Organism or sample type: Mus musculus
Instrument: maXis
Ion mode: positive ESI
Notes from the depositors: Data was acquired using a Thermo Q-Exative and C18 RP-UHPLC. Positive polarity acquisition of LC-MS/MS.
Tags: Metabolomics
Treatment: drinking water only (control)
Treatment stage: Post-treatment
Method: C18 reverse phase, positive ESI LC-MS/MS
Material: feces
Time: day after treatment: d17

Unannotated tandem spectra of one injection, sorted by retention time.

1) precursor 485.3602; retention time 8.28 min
mass = 137.0474,158.9630,206.8684,280.9149,296.2077,313.1641,330.2527,331.1673,394.1838,403.2860,424.3535,482.3489,483.7487,485.3606
INTENSITY = 100,66,59,62,60,78,72,67,62,82,64,70,61,999

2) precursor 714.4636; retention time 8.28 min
mass = 115.0752,117.0900,157.1265,175.1337,195.1560,249.1326,309.2199,331.2050,361.1853,398.8192,419.2162,505.3320,685.4626,714.4632
INTENSITY = 33,25,27,22,17,23,17,24,25,19,18,20,46,999

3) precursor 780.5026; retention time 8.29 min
mass = 108.0820,186.1315,233.1713,270.9819,276.9308,319.1403,575.3860,643.5220,675.3904,726.3584,744.4550,747.4727,778.9860,780.5048
INTENSITY = 52,44,44,49,46,66,50,45,44,45,55,49,48,999

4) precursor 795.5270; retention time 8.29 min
mass = 103.0436,117.0874,133.0852,157.1116,166.0932,186.1227,255.1903,349.1886,639.3902,659.2825,698.4423,768.6506,791.4868,795.5241
INTENSITY = 52,85,59,53,51,45,54,48,99,45,50,47,71,999

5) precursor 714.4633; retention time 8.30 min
mass = 99.0814,108.0858,117.0942,175.1353,233.1763,313.1989,373.2312,389.2554,634.7312,651.3910,685.4590,685.9574,711.4312,714.4634
INTENSITY = 19,23,14,19,17,15,15,21,14,14,37,34,22,999

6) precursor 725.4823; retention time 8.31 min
mass = 103.0378,117.0897,175.1319,255.1566,329.1549,347.1653,405.2092,463.2480,521.2900,579.3314,637.3753,638.3788,695.4078,722.4654
INTENSITY = 999,452,720,555,413,508,437,606,539,547,393,405,555,401

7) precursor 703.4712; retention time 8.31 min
mass = 99.0817,103.0375,117.0933,361.1837,389.2499,390.8553,417.1977,419.2198,477.2722,535.3106,591.3315,593.3480,651.3929,652.3948
INTENSITY = 324,463,331,518,326,274,259,399,416,336,414,999,349,264

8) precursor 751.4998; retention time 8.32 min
mass = 103.0433,108.0867,115.0729,117.0894,133.0850,187.0981,508.8075,562.7285,619.5129,714.4729,714.9648,715.4549,747.9760,751.4999
INTENSITY = 29,28,29,31,31,28,27,28,26,110,25,52,52,999

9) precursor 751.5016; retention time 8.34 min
mass = 108.0842,131.0705,133.1039,240.9122,313.1967,377.2299,565.3606,708.7717,714.4627,714.9662,744.7724,748.4753,749.4989,751.4994
INTENSITY = 35,49,34,38,43,35,35,35,90,63,42,47,79,999

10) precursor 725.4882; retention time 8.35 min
mass = 115.0742,117.0913,131.0705,231.0579,405.2177,521.2943,637.3740,687.4470,692.6953,696.4012,721.9651,722.9534,723.4553,723.7877
INTENSITY = 404,999,356,368,480,563,443,384,376,356,384,563,727,504

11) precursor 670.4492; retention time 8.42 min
mass = 90.9755,115.0789,117.0567,117.0936,147.1021,176.1422,389.2156,419.2509,641.4431,641.9461,642.4397,642.4757,668.4110,670.4474
INTENSITY = 27,27,30,24,21,27,21,26,96,75,30,40,34,999

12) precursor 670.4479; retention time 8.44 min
mass = 117.0922,331.1874,339.2748,389.2582,390.2159,447.3054,610.7493,641.4449,641.9501,642.4512,662.5728,667.4141,668.4097,670.4484
INTENSITY = 22,18,14,18,22,21,18,83,45,19,16,21,23,999

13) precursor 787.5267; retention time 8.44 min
mass = 117.0947,147.1140,157.1258,206.1405,233.1712,275.1199,291.2180,389.1745,403.2407,449.2399,565.3245,681.4253,758.5142,787.5243
INTENSITY = 35,22,22,34,25,22,22,30,29,30,24,24,23,999

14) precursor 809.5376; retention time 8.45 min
mass = 99.0876,117.0906,157.1156,168.9510,180.0913,313.2195,319.1422,389.2593,551.3185,726.4668,780.5459,807.0110,807.8867,809.5350
INTENSITY = 30,60,38,37,31,35,32,59,48,34,38,37,34,999

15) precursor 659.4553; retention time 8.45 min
mass = 108.0921,117.0541,117.0945,389.2173,389.2650,445.3000,447.2655,448.2678,505.3162,552.3553,561.3358,563.3480,621.3922,622.3884
INTENSITY = 362,999,346,423,453,330,779,291,831,343,301,423,782,352

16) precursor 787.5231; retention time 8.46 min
mass = 117.0947,157.1287,175.1360,233.1745,275.1169,333.1618,389.2607,421.2404,447.2920,681.4091,758.5229,759.5156,785.5029,787.5229
INTENSITY = 29,28,43,24,25,26,25,25,42,25,28,32,23,999

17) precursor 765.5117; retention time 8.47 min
mass = 108.0871,117.0951,175.1369,186.1260,289.1301,347.1688,389.2565,505.3364,521.2963,681.0635,695.4290,696.4223,736.4968,765.5078
INTENSITY = 26,25,24,26,18,16,18,17,19,16,23,16,18,999

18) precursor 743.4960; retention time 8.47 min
mass = 115.0754,117.0910,156.8223,157.1243,175.1350,186.1232,233.1801,255.1525,291.2266,303.1484,420.2357,447.2948,714.9918,743.4962
INTENSITY = 29,48,22,24,33,23,39,28,27,25,24,22,37,999

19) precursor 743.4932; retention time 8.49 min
mass = 108.0841,117.0954,175.1358,233.1771,313.1996,361.1776,389.2530,419.2419,447.2981,535.3212,594.3592,651.3965,714.4888,743.4918
INTENSITY = 23,16,18,26,17,19,16,17,22,15,17,16,31,999

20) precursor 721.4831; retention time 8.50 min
mass = 99.0829,108.0878,116.1010,117.0906,137.1140,175.1388,233.1865,327.2356,433.2527,447.3058,692.4838,693.4839,718.8171,721.4799
INTENSITY = 36,37,19,76,19,24,22,22,20,20,25,33,26,999

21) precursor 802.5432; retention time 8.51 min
mass = 99.0793,117.0952,175.1348,278.9886,360.3333,398.2281,406.3382,421.2494,549.3426,595.3714,621.3920,792.6697,800.5303,802.5425
INTENSITY = 45,42,37,27,28,28,30,42,27,28,28,28,29,999

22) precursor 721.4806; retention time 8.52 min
mass = 103.0408,108.0878,115.0779,117.0933,161.0798,175.1358,219.1274,233.1773,389.2520,433.2454,447.2929,692.4717,692.9762,721.4783
INTENSITY = 16,12,19,19,13,16,11,17,22,13,14,22,13,999

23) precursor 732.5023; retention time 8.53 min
mass = 87.0422,103.0397,175.1364,233.1762,361.1870,419.2344,421.2307,475.2703,505.3348,593.3511,595.3688,604.4224,729.4746,730.4677
INTENSITY = 425,741,999,408,404,679,437,383,412,554,583,387,628,416

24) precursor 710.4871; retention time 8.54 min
mass = 103.0395,115.0791,117.0920,161.0844,179.1014,233.1774,313.2029,375.2000,433.2440,447.2930,491.2896,549.3303,607.3775,665.4138
INTENSITY = 983,526,614,398,401,370,454,802,604,410,999,726,893,836

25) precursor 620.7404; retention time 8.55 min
mass = 248.9778,290.0046,309.9630,393.9717,421.2586,475.9922,477.9923,526.2916,540.0160,558.0174,607.3869,618.0494,618.4271,620.7410
INTENSITY = 95,88,108,148,92,86,183,91,215,182,110,142,85,999

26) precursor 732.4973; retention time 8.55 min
mass = 87.0439,115.0758,175.9536,255.1575,327.2312,343.2198,419.2314,447.2875,535.3138,593.3491,637.4295,651.3989,728.9638,729.4754
INTENSITY = 487,584,530,565,686,512,999,644,638,704,668,920,584,788

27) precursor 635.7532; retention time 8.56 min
mass = 88.0596,117.0924,158.9634,175.1351,226.9520,232.1362,313.2057,373.2278,389.2542,447.3001,505.3374,545.3716,563.3897,635.7477
INTENSITY = 155,189,214,153,181,155,212,157,271,241,160,210,201,999

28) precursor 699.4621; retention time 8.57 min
mass = 79.0651,81.0665,115.0764,117.0917,158.9668,175.1333,195.1073,301.1442,437.2420,448.3084,670.4530,684.7056,697.7563,699.4620
INTENSITY = 27,28,42,39,32,33,31,27,27,31,68,27,47,999

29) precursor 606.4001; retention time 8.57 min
mass = 117.0907,327.2321,339.2212,372.2499,498.2952,505.3351,520.3304,551.7194,563.1575,581.3743,582.0400,598.3581,604.4694,606.4009
INTENSITY = 173,207,88,91,96,133,103,102,87,110,90,84,83,999

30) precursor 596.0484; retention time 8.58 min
mass = 117.0913,166.0908,327.2328,331.2191,375.2365,380.2646,389.2566,407.1930,429.2826,445.3015,534.3295,572.3611,577.3605,596.0472
INTENSITY = 175,232,260,209,187,190,202,183,187,198,285,183,187,999

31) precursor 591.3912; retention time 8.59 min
mass = 133.0855,233.0454,331.2108,349.1743,437.2416,473.3498,505.3458,534.3250,553.3318,563.3768,588.6216,588.7139,589.0269,591.3867
INTENSITY = 106,106,109,117,164,113,233,115,140,127,114,164,174,999

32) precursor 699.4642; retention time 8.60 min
mass = 117.0924,327.2266,371.2435,373.2354,389.2179,503.3163,563.3817,591.3817,606.0734,621.4352,670.4528,670.9645,671.4525,699.4632
INTENSITY = 24,19,19,19,27,18,19,20,23,19,67,54,17,999

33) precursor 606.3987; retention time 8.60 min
mass = 177.1102,327.2345,331.2571,389.2679,429.2854,438.2816,505.3424,537.3112,551.3602,569.3828,581.3798,603.7051,604.0514,606.3980
INTENSITY = 102,128,67,81,81,92,65,73,96,68,66,69,65,999

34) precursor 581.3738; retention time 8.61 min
mass = 117.0949,118.0947,133.0861,255.1539,313.2025,331.2113,363.1676,371.2399,389.2548,440.2786,447.2986,469.2827,567.3434,581.3725
INTENSITY = 104,99,109,107,152,113,203,191,293,99,108,104,105,999

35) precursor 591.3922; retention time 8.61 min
mass = 115.0853,131.0846,175.1349,177.1120,305.1652,313.2056,327.2307,353.2025,389.2172,394.2150,465.2233,563.3823,589.3699,591.3882
INTENSITY = 71,71,101,91,74,91,65,70,65,63,68,80,62,999

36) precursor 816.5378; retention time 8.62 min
mass = 87.0440,103.0398,109.1018,117.0933,186.1247,354.0682,425.3022,447.2965,505.2566,563.3861,621.4193,787.5364,788.0289,816.5369
INTENSITY = 23,22,23,67,23,37,29,27,25,30,24,25,41,999

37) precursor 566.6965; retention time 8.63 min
mass = 90.9757,108.0846,158.9653,186.1216,319.1388,349.1832,377.2346,389.2569,447.2982,448.2968,475.3189,505.3373,563.3747,566.6949
INTENSITY = 164,114,126,111,178,180,112,164,118,126,129,160,128,999

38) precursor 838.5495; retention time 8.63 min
mass = 104.0352,117.0914,151.0789,187.1020,233.1801,316.2126,331.2234,349.2629,389.2502,613.9233,802.0342,834.5032,836.5719,838.5482
INTENSITY = 41,116,43,41,43,53,56,62,53,43,47,59,39,999

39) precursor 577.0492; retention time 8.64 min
mass = 117.0922,131.0744,159.1033,175.1358,294.1497,301.2084,331.2065,349.1886,389.2666,393.2120,505.3477,574.3574,575.0293,577.0441
INTENSITY = 159,115,116,148,111,100,123,115,114,96,124,100,94,999

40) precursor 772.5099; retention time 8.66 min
mass = 80.0795,99.0818,117.0913,137.1132,197.1208,209.1027,233.1792,255.1565,389.2482,419.2233,651.3979,743.5143,744.0220,772.5090
INTENSITY = 15,20,38,15,15,14,22,17,15,21,16,19,16,999

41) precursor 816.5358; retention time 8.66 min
mass = 99.0798,108.0841,117.0926,157.1250,175.1360,309.2377,331.2056,333.1563,447.2979,783.9855,788.0441,797.4837,812.4903,816.5322
INTENSITY = 29,27,53,30,35,29,33,38,33,43,40,38,36,999

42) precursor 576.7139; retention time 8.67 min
mass = 117.0902,301.1420,327.2281,349.1823,364.8889,373.2310,389.2520,403.2382,447.2955,461.1578,503.3253,563.3721,575.0177,576.7078
INTENSITY = 268,410,240,352,197,207,271,245,220,240,217,273,197,999

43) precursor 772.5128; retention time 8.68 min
mass = 99.0845,103.0396,108.0853,117.0897,361.1909,419.2333,477.2670,535.3145,593.3474,622.4407,743.5029,744.0110,745.0052,772.5114
INTENSITY = 14,25,13,27,22,15,19,14,12,12,28,21,13,999

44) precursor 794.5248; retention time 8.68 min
mass = 115.0729,157.1077,175.1332,186.1328,377.2258,389.2547,405.2153,429.2783,447.2953,487.3264,505.3279,766.0114,774.4814,794.5242
INTENSITY = 35,30,32,27,21,25,23,19,32,20,26,23,19,999

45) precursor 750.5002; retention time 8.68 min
mass = 117.0934,186.1247,375.1996,389.2644,549.3237,689.4579,692.9702,722.0163,722.4816,747.4831,747.8242,748.1562,748.4883,750.4969
INTENSITY = 20,23,17,26,17,16,17,20,20,66,60,74,31,999

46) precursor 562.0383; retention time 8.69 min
mass = 115.0789,125.0246,380.9666,383.2717,425.2660,455.2780,463.3088,467.3097,480.2966,515.9936,528.3221,559.3494,559.3946,562.0378
INTENSITY = 243,131,146,136,236,132,142,156,146,140,160,138,181,999

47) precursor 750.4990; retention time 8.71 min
mass = 108.0861,179.1003,313.2039,375.2007,433.2462,721.4950,722.0063,722.4796,747.4879,747.8239,748.1587,748.4897,748.8206,750.4996
INTENSITY = 24,15,14,13,13,22,18,15,62,46,44,25,13,999

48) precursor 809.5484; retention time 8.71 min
mass = 87.0464,109.1063,117.0912,122.0683,175.1306,211.1062,283.1741,725.4738,772.5259,805.3078,806.0154,806.5189,807.1830,809.5480
INTENSITY = 27,32,37,30,27,27,33,38,26,26,27,33,24,999

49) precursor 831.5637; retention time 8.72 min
mass = 133.0863,159.1426,233.1767,300.8782,371.2384,373.2579,380.2450,449.8360,505.3387,574.3947,711.4508,786.5234,829.5402,831.5575
INTENSITY = 50,52,56,56,68,70,52,53,56,54,61,63,60,999

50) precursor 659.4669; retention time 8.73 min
mass = 99.0794,117.0929,175.1352,233.1792,313.2013,331.2116,389.2548,447.2943,448.2974,505.3403,563.3809,603.4025,621.4224,656.0845
INTENSITY = 294,324,296,254,296,408,999,693,303,439,770,310,430,264

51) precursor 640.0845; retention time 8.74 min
mass = 81.0698,99.0815,221.1388,230.1193,375.1905,389.2475,390.8562,481.2671,563.3840,578.3564,583.3360,594.3733,607.3970,640.0847
INTENSITY = 54,48,59,46,71,50,46,46,53,46,46,47,48,999

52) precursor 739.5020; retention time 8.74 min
mass = 103.0406,115.0733,117.0917,161.0799,175.1331,375.1985,389.2072,389.2468,433.2365,549.3238,607.3749,665.4213,670.4600,723.4540
INTENSITY = 575,603,691,999,458,728,479,437,787,462,500,529,666,866

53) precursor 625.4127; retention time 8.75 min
mass = 133.0865,177.1134,389.2539,393.9816,447.2991,498.7974,540.0054,549.3482,558.0255,597.3359,622.0322,623.0378,623.3776,625.4100
INTENSITY = 87,101,136,82,127,82,184,88,99,99,538,169,120,999

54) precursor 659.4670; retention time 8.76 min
mass = 117.0913,233.1759,331.2136,371.2390,387.2425,389.2564,445.2751,447.2953,505.3376,561.3657,563.3776,564.3847,621.4260,657.4063
INTENSITY = 629,380,290,284,353,410,268,704,999,234,619,372,656,240

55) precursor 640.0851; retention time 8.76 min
mass = 157.1074,275.1157,300.8875,302.1544,322.8755,389.2582,505.3317,542.3311,585.3871,597.3412,600.8911,603.3496,637.4004,640.0841
INTENSITY = 72,79,84,72,71,82,134,114,71,74,121,74,101,999

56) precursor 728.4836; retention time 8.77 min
mass = 133.0928,175.1365,177.1163,419.2706,441.2618,447.2610,505.3467,563.3872,699.4862,699.9821,700.4760,703.4591,703.7828,728.4823
INTENSITY = 30,36,20,23,24,32,22,25,34,57,22,44,30,999

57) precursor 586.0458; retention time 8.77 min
mass = 103.0399,115.0766,117.0911,255.1630,301.1420,389.2546,409.2584,427.2518,447.2989,461.2733,467.8161,583.5529,584.3695,586.0410
INTENSITY = 90,76,154,102,117,114,94,80,208,77,79,74,75,999

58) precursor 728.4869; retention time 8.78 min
mass = 89.0623,349.2665,371.2385,389.2178,505.3052,563.3760,663.1100,679.4437,699.4828,699.9865,703.4581,703.7903,726.7800,728.4860
INTENSITY = 16,16,20,22,30,23,18,22,52,37,31,19,24,999

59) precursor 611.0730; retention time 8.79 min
mass = 89.0613,117.0912,144.0788,313.1984,347.1644,380.2536,411.2464,440.2639,447.2973,451.2598,498.3098,582.3188,591.0444,611.0692
INTENSITY = 63,80,92,82,60,69,90,84,62,63,83,66,58,999

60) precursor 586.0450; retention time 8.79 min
mass = 164.9248,230.1476,319.1516,329.1995,389.2451,403.2280,429.2849,432.2733,447.2989,476.3067,479.2467,534.8452,563.3771,586.0431
INTENSITY = 94,105,123,104,149,103,92,90,136,98,90,133,92,999

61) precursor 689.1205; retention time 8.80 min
mass = 102.0699,115.0775,117.0955,133.0895,177.1151,376.2327,391.2312,418.7612,439.2854,521.3215,535.3401,627.4064,686.4432,689.1201
INTENSITY = 46,57,56,55,54,44,44,42,58,45,50,41,109,999

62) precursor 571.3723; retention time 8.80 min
mass = 87.0448,103.0403,108.0891,117.0916,133.0886,184.8888,275.1137,300.8989,313.2062,389.2552,446.2709,497.3091,552.3743,571.3682
INTENSITY = 114,155,171,112,115,116,147,103,147,162,136,152,125,999

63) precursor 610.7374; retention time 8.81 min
mass = 117.0923,175.1353,270.9837,322.8689,353.2031,389.2569,440.7657,447.2950,461.2833,478.8629,505.3387,528.3337,608.3875,610.7356
INTENSITY = 82,81,61,76,90,73,86,93,70,61,98,70,126,999

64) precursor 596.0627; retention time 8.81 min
mass = 117.0925,132.9875,175.1332,349.2151,389.2444,393.2149,447.2938,483.2845,505.3398,509.3010,582.3503,593.3764,593.7117,596.0578
INTENSITY = 64,67,77,61,63,63,123,63,65,66,72,68,65,999

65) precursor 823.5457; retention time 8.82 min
mass = 103.0381,117.0937,163.0940,175.1376,347.1673,448.2975,505.3499,521.2994,709.4890,794.5432,795.0543,820.0254,820.5112,823.5463
INTENSITY = 25,28,22,24,22,19,19,22,22,18,19,20,25,999

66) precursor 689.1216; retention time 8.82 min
mass = 157.1234,173.0985,389.2529,391.2214,542.8506,563.3766,594.4041,621.4166,629.7579,630.7658,634.4225,678.8763,680.4777,689.1208
INTENSITY = 85,62,62,94,82,62,62,66,85,86,72,64,96,999

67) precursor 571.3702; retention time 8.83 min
mass = 81.0718,133.0871,255.1609,275.1112,363.2046,381.2395,389.2554,391.1868,391.2515,405.2554,447.3017,505.3307,569.5774,571.3699
INTENSITY = 114,116,121,115,108,104,218,102,121,104,98,143,114,999

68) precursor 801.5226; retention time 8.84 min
mass = 108.0840,115.0753,117.0895,175.1339,206.1329,215.1509,233.1740,255.1505,361.1794,419.2280,772.5184,774.0254,781.5009,801.5215
INTENSITY = 28,22,42,39,19,24,29,19,18,19,24,23,17,999

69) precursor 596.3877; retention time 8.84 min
mass = 103.0395,157.1094,177.1078,202.0942,341.1809,375.2353,408.9158,418.2445,425.2602,447.3366,505.2908,534.3361,581.3444,596.3869
INTENSITY = 59,47,48,49,49,50,48,70,56,72,68,49,74,999

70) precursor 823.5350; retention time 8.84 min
mass = 99.0811,117.0892,133.0912,157.1073,186.1240,239.1482,447.2884,464.2529,503.2712,637.3689,753.4471,794.5372,795.5242,823.5355
INTENSITY = 18,22,19,21,32,18,19,19,17,18,20,23,18,999

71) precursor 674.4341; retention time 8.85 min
mass = 133.0861,144.0766,349.1808,361.2123,435.2306,615.0899,615.4060,619.4096,619.7455,670.9481,671.4462,671.9548,672.0913,674.4349
INTENSITY = 56,58,49,49,50,61,68,57,52,116,113,93,57,999

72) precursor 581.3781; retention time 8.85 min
mass = 97.0679,133.0898,233.1717,305.1716,313.1976,314.2041,367.2138,389.2500,421.2359,447.2934,540.3358,563.3791,579.3507,581.3770
INTENSITY = 59,56,59,66,98,90,62,76,61,61,75,65,118,999

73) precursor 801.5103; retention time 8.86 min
mass = 99.0782,108.0827,117.0878,175.1310,233.1716,331.2027,477.2657,709.4192,725.4382,772.5048,773.0108,773.5083,781.8306,801.5103
INTENSITY = 17,17,34,36,15,16,24,18,17,26,27,15,18,999

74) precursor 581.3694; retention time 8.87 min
mass = 87.0426,115.0729,117.0906,175.1241,301.1316,377.1689,381.2783,389.2435,447.2737,497.2813,563.3602,579.0182,579.3362,581.3671
INTENSITY = 85,140,85,78,124,95,89,207,85,81,105,123,239,999

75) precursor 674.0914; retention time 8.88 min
mass = 115.0752,133.0825,177.1106,389.2573,447.3017,491.3040,498.2925,614.7227,670.4386,670.9422,671.4437,671.9489,672.0818,674.0896
INTENSITY = 97,113,58,61,63,68,58,71,112,231,85,88,69,999

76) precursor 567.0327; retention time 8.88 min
mass = 115.0715,158.9584,226.9471,312.3327,313.1925,345.1756,349.1796,363.1987,389.2446,403.2178,447.2825,452.2082,564.3280,567.0283
INTENSITY = 169,185,91,95,101,111,88,103,88,94,123,80,89,999

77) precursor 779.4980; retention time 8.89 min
mass = 99.0792,117.0869,131.0675,179.0979,186.1203,233.1768,447.2889,505.3267,563.3806,737.7869,750.4985,750.9957,776.5312,779.4987
INTENSITY = 20,23,15,17,16,14,33,17,17,15,15,33,15,999

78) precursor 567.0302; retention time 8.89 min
mass = 137.1052,168.0340,226.9503,288.1690,327.2221,389.2456,403.2221,453.2787,460.2715,497.8004,505.3220,507.3329,547.3196,567.0290
INTENSITY = 90,82,111,109,87,81,123,84,104,88,110,106,128,999

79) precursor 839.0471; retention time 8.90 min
mass = 89.0598,99.0780,115.0706,151.0923,175.1278,253.1601,429.2715,777.4400,781.4944,801.5132,802.0311,835.5337,837.5268,839.0491
INTENSITY = 34,30,59,31,31,40,38,33,32,32,39,36,128,999

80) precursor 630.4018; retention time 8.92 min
mass = 103.0352,117.0914,133.0857,263.1439,418.2299,447.2884,563.3593,625.3634,627.3802,627.7095,628.0522,628.3800,628.6296,630.3985
INTENSITY = 95,74,77,72,85,72,110,92,98,81,150,86,84,999

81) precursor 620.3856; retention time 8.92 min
mass = 89.0557,133.0825,157.1208,290.9236,343.2207,382.2133,388.2328,407.2234,475.9831,477.9725,483.2874,539.9951,558.0052,620.3842
INTENSITY = 101,105,127,108,127,120,104,102,127,107,101,501,192,999

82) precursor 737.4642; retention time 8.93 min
mass = 117.0888,157.1197,367.2225,463.2788,669.3772,678.0941,683.1140,699.4594,699.9522,700.4627,709.4435,714.1046,735.4707,737.4641
INTENSITY = 84,74,70,81,95,66,93,101,159,148,103,81,263,999

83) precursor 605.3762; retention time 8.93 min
mass = 87.0441,115.0733,147.0630,175.1355,205.1399,319.1335,388.2169,389.2415,433.2360,435.1976,435.2249,447.2801,586.0229,605.3757
INTENSITY = 146,107,99,94,102,97,100,126,118,99,108,138,117,999

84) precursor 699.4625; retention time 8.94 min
mass = 99.0761,117.0880,144.0782,186.1186,233.1702,324.1833,331.2031,389.2405,447.2858,479.2766,563.3619,679.4405,697.4489,699.4631
INTENSITY = 12,21,9,10,9,9,9,15,18,11,11,13,10,999

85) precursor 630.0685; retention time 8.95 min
mass = 115.0726,117.0886,147.0649,177.1131,184.8867,389.2421,433.2530,447.2832,505.3251,506.3227,563.3695,628.0499,628.3902,630.0654
INTENSITY = 104,91,79,75,59,113,59,100,75,65,81,134,106,999

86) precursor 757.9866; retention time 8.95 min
mass = 117.0526,117.0885,157.0989,175.1276,389.2381,505.3124,563.3561,621.3712,728.4865,728.9836,738.1245,756.4323,756.4759,757.9874
INTENSITY = 27,23,32,42,31,27,26,27,34,57,33,25,34,999

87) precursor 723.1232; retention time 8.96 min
mass = 151.0800,327.2184,382.3095,391.2309,447.2953,455.2531,455.7664,565.3382,623.3861,663.5058,720.4521,720.9815,721.4749,723.1208
INTENSITY = 47,43,38,38,50,40,37,49,44,43,61,46,362,999

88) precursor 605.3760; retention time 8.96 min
mass = 103.0361,179.1165,186.1224,329.1981,333.1824,349.1799,389.2389,407.2131,438.6694,490.2840,505.3211,563.3710,603.3950,605.3759
INTENSITY = 258,146,238,153,174,198,181,189,150,239,195,177,293,999

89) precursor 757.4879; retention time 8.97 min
mass = 99.0789,117.0549,117.0887,186.1257,233.1642,371.2291,389.2432,505.3004,563.3668,651.4115,651.4433,728.9875,729.9587,757.4868
INTENSITY = 30,29,59,49,26,28,32,29,37,31,32,45,27,999

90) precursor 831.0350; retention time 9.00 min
mass = 99.0783,115.0759,117.0889,175.1348,186.1191,233.1775,361.1699,361.1940,389.2466,505.3217,535.3076,651.3755,801.5251,831.0361
INTENSITY = 33,65,42,30,36,40,32,31,41,33,43,30,30,999

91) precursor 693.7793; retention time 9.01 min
mass = 117.0924,133.0821,144.0771,157.0990,177.1132,329.1824,346.1639,425.2562,463.2767,477.2851,489.3304,691.0895,692.1035,693.7746
INTENSITY = 69,61,50,54,70,43,44,46,59,69,40,48,44,999
